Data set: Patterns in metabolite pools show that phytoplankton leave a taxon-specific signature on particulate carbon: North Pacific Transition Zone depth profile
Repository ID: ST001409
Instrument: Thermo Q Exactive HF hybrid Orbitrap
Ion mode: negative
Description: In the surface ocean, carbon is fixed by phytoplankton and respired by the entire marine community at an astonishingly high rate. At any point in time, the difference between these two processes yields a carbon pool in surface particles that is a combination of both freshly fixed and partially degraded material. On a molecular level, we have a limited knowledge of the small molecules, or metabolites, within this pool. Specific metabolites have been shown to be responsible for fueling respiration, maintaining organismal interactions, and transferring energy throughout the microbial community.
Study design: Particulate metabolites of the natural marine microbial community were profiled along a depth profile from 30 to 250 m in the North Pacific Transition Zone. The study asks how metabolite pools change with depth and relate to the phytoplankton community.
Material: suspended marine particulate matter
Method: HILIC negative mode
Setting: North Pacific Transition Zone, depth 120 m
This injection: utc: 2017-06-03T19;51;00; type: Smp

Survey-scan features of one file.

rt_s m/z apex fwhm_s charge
689 110.925 3.0e6 13 -
689 130.888 2.6e6 4 -
689 128.891 2.5e6 4 -
689 70.945 1.6e6 4 -
689 72.942 1.4e6 4 -
689 132.886 1.0e6 5 -
690 132.983 1.4e6 20 -
690 166.054 1.4e6 198 -
690 94.980 1.1e6 129 -
690 114.935 7.2e5 24 -
691 60.983 6.8e5 7 -
694 106.040 3.2e6 4 1
694 107.035 8.8e5 4 -
694 132.056 5.3e5 11 -
699 353.150 2.0e6 9 -
699 341.110 2.0e6 9 1
699 377.086 1.3e6 10 1
699 389.127 1.3e6 10 -
701 60.983 7.2e5 11 -
702 123.901 1.4e6 41 -
709 106.040 1.8e6 5 -
712 61.002 5.6e5 6 -
719 123.901 1.5e6 18 -
720 61.017 7.4e5 8 -
721 60.967 9.8e5 6 -
723 107.035 6.2e5 6 -
726 150.950 7.7e5 122 -
727 132.867 2.4e6 7 -
727 110.925 2.3e6 29 -
727 128.891 9.7e5 4 -
727 130.888 8.6e5 5 -
727 72.942 7.7e5 5 -
727 70.945 6.2e5 4 -
728 60.983 7.9e5 15 -
729 132.983 2.0e6 42 -
734 351.042 1.3e6 12 1
734 165.019 7.0e5 11 1
738 106.040 2.2e6 7 -
738 107.035 6.7e5 6 -
738 83.024 6.0e5 6 -
742 80.916 1.2e6 54 -
742 109.040 6.4e5 5 -
742 132.056 5.4e5 6 -
744 115.003 5.8e5 9 -
745 60.983 7.0e5 7 -
746 146.045 1.2e6 8 -
746 60.870 5.3e5 23 -
749 389.127 7.9e5 10 -
750 353.150 2.0e6 10 -
751 60.983 6.9e5 7 -
752 61.001 8.5e5 72 -
753 114.935 7.5e5 65 -
756 60.983 7.9e5 5 -
757 134.981 6.7e5 76 -
758 132.983 2.2e6 34 -
761 102.988 5.6e5 99 -
765 60.870 5.8e5 9 -
766 60.983 9.3e5 9 -
767 60.967 7.0e5 15 -
768 83.024 7.5e5 7 -
768 145.051 5.4e5 5 -
776 61.017 5.8e5 5 -
777 106.040 2.3e6 5 1
777 107.035 7.4e5 4 -
777 109.040 5.9e5 5 -
777 132.056 5.2e5 5 -
778 60.983 8.9e5 13 -
779 80.916 1.2e6 62 -
785 114.935 8.2e5 55 -
788 60.983 8.4e5 7 -
792 121.043 7.3e6 8 1
792 107.035 6.0e5 5 -
793 117.018 6.5e5 8 -
796 248.974 2.5e7 20 1
796 132.867 3.7e6 4 -
796 132.983 2.6e6 30 -
796 134.864 2.4e6 4 -
796 110.925 1.9e6 4 -
796 136.862 1.1e6 4 -
796 346.872 1.1e6 107 -
796 134.981 7.5e5 50 -
796 348.870 6.9e5 142 -
796 246.057 6.1e5 4 -
804 60.967 9.9e5 5 -
804 61.017 8.8e5 6 -
806 60.983 7.7e5 11 -
814 92.959 1.7e6 40 -
815 60.983 9.1e5 14 -
815 61.017 7.2e5 6 -
816 60.967 9.3e5 6 -
817 60.967 7.8e5 14 -
818 60.870 6.2e5 4 -
820 107.035 1.1e6 5 -
820 61.001 9.7e5 26 -
820 132.056 7.0e5 5 -
820 145.051 5.0e5 6 -
822 60.870 6.2e5 6 -
824 80.916 6.6e5 20 -
829 60.967 8.3e5 9 -
830 165.019 6.2e5 8 -
832 106.040 2.6e6 5 1
832 107.035 8.4e5 6 -
832 60.983 8.2e5 16 -
833 109.040 6.6e5 8 -
833 83.024 5.3e5 5 -
837 133.013 8.5e5 8 -
838 76.990 1.2e6 142 -
841 60.870 5.3e5 12 -
843 92.959 1.6e6 10 -
843 80.916 6.5e5 34 -
849 102.988 6.5e5 100 -
850 133.984 6.7e5 167 -
851 83.024 6.5e5 8 -
852 92.959 1.4e6 5 -
853 134.981 7.1e5 57 -
855 61.001 9.6e5 9 -
855 60.967 5.0e5 5 -
859 92.959 1.7e6 5 -
861 75.993 1.1e6 168 -
861 107.035 6.4e5 8 -
862 106.040 1.8e6 8 -
862 60.967 1.1e6 5 -
862 61.017 1.0e6 7 -
862 190.975 6.0e5 167 -
862 109.040 5.0e5 15 -
864 74.993 7.9e6 180 -
864 132.983 2.4e6 52 -
864 90.970 1.1e6 173 -
864 61.001 1.0e6 41 -
869 138.937 1.1e6 9 -
870 171.991 1.2e6 3 -
870 252.874 8.7e5 54 -
871 107.035 8.5e5 5 -
871 116.934 5.5e5 242 -
871 315.865 5.3e6 38 -
871 140.976 1.2e6 5 -
871 60.983 8.6e5 13 -
872 505.857 1.4e6 20 -
872 390.863 1.3e6 22 -
872 625.794 1.0e6 25 1
872 407.890 8.3e5 18 -
872 84.008 8.0e5 25 -
872 757.815 6.9e5 17 -
872 227.548 6.1e5 37 -
873 96.959 1.9e9 31 1
873 194.927 2.8e8 30 1
873 97.958 1.4e7 32 -
873 79.956 8.0e6 25 -
873 292.895 7.9e6 21 -
873 195.927 4.6e6 27 -
873 176.916 3.3e6 31 -
873 97.963 3.1e6 26 -
873 642.821 9.9e5 21 -
873 100.959 7.0e5 18 -
873 95.983 6.9e5 6 -
873 198.927 6.0e5 19 -
874 314.865 3.4e7 41 -
874 412.832 4.4e6 36 1
874 96.714 1.5e6 15 -
874 97.205 1.5e6 15 -
874 107.944 9.3e5 11 -
874 262.903 5.0e5 52 -
875 294.891 9.9e5 19 -
875 620.851 9.1e5 23 -
875 111.946 8.3e5 14 -
875 81.952 6.4e5 16 -
875 735.846 5.9e5 20 -
875 97.029 5.7e5 14 -
876 96.909 2.6e6 8 -
876 61.017 7.1e5 14 -
876 96.870 6.7e5 32 -
876 198.919 6.6e5 19 -
877 97.009 1.8e6 11 -
877 176.997 1.2e6 8 -
877 95.951 8.7e5 23 -
878 330.842 2.0e6 32 -
878 96.977 2.0e6 12 -
879 114.935 1.2e6 135 -
879 96.888 7.3e5 23 -
880 527.827 6.0e5 19 -
880 103.039 5.2e5 5 -
881 510.800 1.3e6 21 -
882 316.861 8.9e6 37 1
882 532.769 1.3e6 32 1
883 627.791 5.5e5 23 -
885 106.040 5.2e6 4 -
885 176.997 1.7e6 8 -
885 107.035 1.6e6 8 -
885 83.024 8.6e5 11 -
885 132.056 6.5e5 9 -
888 60.983 7.1e5 10 -
888 97.030 5.6e5 15 -
889 217.897 1.2e6 54 -
891 434.802 6.7e5 41 -
893 216.909 1.6e6 44 -
893 60.870 6.6e5 16 -
900 218.894 1.3e6 46 -
900 60.983 1.1e6 6 -
902 254.871 5.1e5 47 -
903 123.901 1.7e6 40 -
904 61.996 9.6e5 608 -
904 337.907 9.3e5 87 -
906 156.903 6.0e5 66 -
907 60.992 6.6e8 647 -
907 216.897 7.0e6 56 -
907 125.899 7.9e5 99 -
908 232.874 5.3e5 12 -
910 60.008 2.3e6 520 -
910 336.834 5.8e5 28 -
911 103.998 1.1e6 11 -
912 107.035 1.4e6 5 -
912 109.040 9.6e5 5 -
912 83.024 8.6e5 5 -
912 145.051 6.1e5 4 -
912 132.056 5.9e5 6 -
913 138.937 1.3e6 33 -
913 61.115 8.4e5 14 -
913 60.870 7.5e5 7 -
913 96.714 5.3e5 4 -
914 154.905 1.4e6 63 -
914 164.934 6.7e5 36 -
916 60.967 1.4e6 5 -
916 136.939 9.3e6 73 -
917 152.917 5.8e5 45 -
920 106.040 3.5e6 14 -
920 137.940 1.4e6 45 1
920 83.024 8.8e5 6 -
920 60.870 7.9e5 5 -
920 145.051 5.4e5 6 -
921 60.967 1.2e6 11 -
921 118.941 5.7e5 24 -
923 60.983 1.0e6 11 -
926 61.017 1.0e6 10 -
931 132.983 1.2e6 12 -
932 92.959 9.5e5 79 -
933 346.873 6.1e5 58 -
937 61.017 1.0e6 5 -
937 60.966 6.9e5 5 -
937 60.870 6.0e5 8 -
939 132.983 1.5e6 17 -
939 107.035 1.0e6 4 -
949 109.040 9.3e5 15 -
949 83.024 7.8e5 7 -
950 106.040 2.7e6 11 -
951 102.988 6.3e5 21 -
953 114.935 8.3e5 11 -
955 132.983 1.9e6 20 -
955 60.983 8.1e5 6 -
956 123.901 1.4e6 60 -
956 60.870 6.2e5 15 -
956 138.937 5.0e5 48 -
956 60.983 8.3e5 16 -
959 107.035 9.5e5 4 -
959 132.056 6.5e5 5 -
965 106.040 2.5e6 12 -
968 60.967 1.2e6 9 -
968 61.017 1.2e6 6 -
970 114.935 8.2e5 6 -
975 60.983 1.0e6 10 -
979 107.035 5.6e5 8 -
982 60.983 8.5e5 8 -
984 60.983 9.6e5 19 -
985 60.967 1.1e6 5 -
985 61.017 6.6e5 4 -
990 166.054 7.7e5 405 -
993 83.024 8.4e5 10 -
994 125.899 6.4e5 91 -
997 60.870 6.3e5 8 -
1000 60.967 1.5e6 5 -
1000 123.901 1.2e6 10 -
1000 61.017 1.2e6 6 -
1002 132.983 2.0e6 38 -
1002 60.983 9.1e5 12 -
1005 106.040 4.0e6 5 -
1005 107.035 1.4e6 4 -
1005 109.040 1.4e6 4 -
1005 83.024 1.3e6 4 -
1005 116.928 1.2e6 42 -
1005 91.029 7.3e5 4 -
1005 145.051 6.6e5 4 -
1005 68.013 6.0e5 5 -
1006 60.870 6.3e5 7 -
1007 216.897 9.2e5 4 -
1010 116.928 1.4e6 10 -
1011 132.983 2.1e6 25 -
1011 60.967 1.2e6 9 -
1011 123.901 1.1e6 4 -
1012 98.966 4.7e6 14 -
1016 60.983 7.3e5 7 -
1018 61.115 7.5e5 49 -
1018 60.870 6.5e5 10 -
1022 98.966 5.1e6 41 -
1022 92.959 7.7e5 60 -
1022 102.988 7.5e5 77 -
1024 60.967 9.1e5 11 -
1025 60.983 1.0e6 12 -
1025 114.935 7.7e5 39 -
1026 60.967 1.3e6 13 -
1026 80.964 1.2e6 414 -
1031 123.901 1.4e6 47 -
1031 135.944 6.0e5 70 -
1032 60.870 7.2e5 10 -
1034 132.983 2.3e6 5 -
1034 60.983 9.8e5 14 -
1034 61.017 6.5e5 7 -
1036 107.035 9.2e5 6 -
1036 132.056 5.9e5 6 -
1041 61.017 1.1e6 12 -
1044 60.967 6.6e5 10 -
1048 60.870 7.4e5 8 -
1049 132.983 2.2e6 14 -
1052 61.001 8.2e5 19 -
1053 61.017 1.2e6 6 -
1053 60.870 6.6e5 9 -
1054 132.983 2.1e6 5 -
1054 60.967 1.7e6 12 -
1055 60.983 1.2e6 9 -
1055 61.017 6.3e5 6 -
1058 106.040 3.4e6 7 1
1058 107.035 1.3e6 4 -
1058 132.056 8.0e5 5 -
1058 91.029 5.8e5 5 -
1059 60.983 1.0e6 8 -
1059 145.051 5.9e5 13 -
1062 60.967 1.2e6 7 -
1064 61.017 8.3e5 7 -
1066 116.928 2.5e6 14 -
1067 98.966 3.2e6 7 -
1068 60.870 7.0e5 9 -
1071 98.966 3.8e6 5 -
1072 125.899 5.0e5 26 -
1074 106.040 4.4e6 5 -
1074 83.024 1.8e6 4 -
1074 109.040 1.4e6 5 -
1074 107.035 1.2e6 5 -
1074 145.051 7.7e5 4 -
1075 132.983 2.2e6 24 -
1078 61.017 1.1e6 11 -
1079 98.966 2.7e6 7 -
1079 60.967 1.4e6 8 -
1080 61.017 6.4e5 5 -
1081 62.996 6.9e6 413 -
1083 60.983 9.2e5 13 -
1085 98.966 2.4e6 7 -
1086 107.035 1.1e6 20 -
1088 132.983 2.4e6 16 -
1089 61.995 9.9e6 630 -
1090 60.870 5.6e5 15 -
1092 60.983 1.1e6 6 -
1092 114.935 8.9e5 54 -
1094 61.002 6.0e5 14 -
1098 98.966 3.5e6 25 -
1101 60.982 8.0e5 9 -
1104 132.983 2.3e6 12 -
1104 90.970 1.5e6 190 -
1105 109.040 1.1e6 24 -
1105 60.967 9.4e5 3 -
1107 60.967 1.7e6 5 -
1107 61.017 1.1e6 12 -
1108 106.040 3.4e6 7 -
1108 83.024 1.1e6 24 -
1108 125.899 5.5e5 6 -
1108 61.017 5.5e5 14 -
1112 60.982 9.3e5 5 -
1114 107.035 1.1e6 10 -
1115 60.983 1.1e6 22 -
1121 61.017 1.1e6 7 -
1122 60.967 1.1e6 8 -
1124 132.983 2.3e6 9 -
1127 60.981 7.6e5 7 -
1129 96.959 6.0e6 12 -
1129 123.901 1.3e6 133 -
1131 98.966 2.8e6 19 -
1132 61.017 9.1e5 4 -
1133 60.870 5.7e5 10 -
1135 60.983 9.5e5 5 -
1139 96.959 5.4e6 21 -
1140 98.966 2.4e6 16 -
1146 60.983 1.2e6 11 -
1148 114.935 7.7e5 24 -
1150 90.970 1.5e6 54 -
1154 60.983 1.1e6 7 -
1154 60.967 1.4e6 11 -
1154 61.017 1.4e6 6 -
1155 83.024 1.2e6 11 -
1155 61.017 7.6e5 8 -
1155 68.013 6.1e5 8 -
1155 92.024 5.1e5 5 -
1160 61.115 8.6e5 23 -
1160 60.870 8.4e5 5 -
1165 60.870 6.5e5 6 -
1166 61.017 1.3e6 7 -
1171 60.983 1.0e6 8 -
1172 61.001 8.6e5 5 -
1173 106.040 5.0e6 4 -
1173 107.035 1.7e6 4 -
1173 109.040 1.7e6 4 -
1173 132.056 1.0e6 5 -
1173 145.051 8.0e5 4 -
1173 91.029 7.3e5 4 -
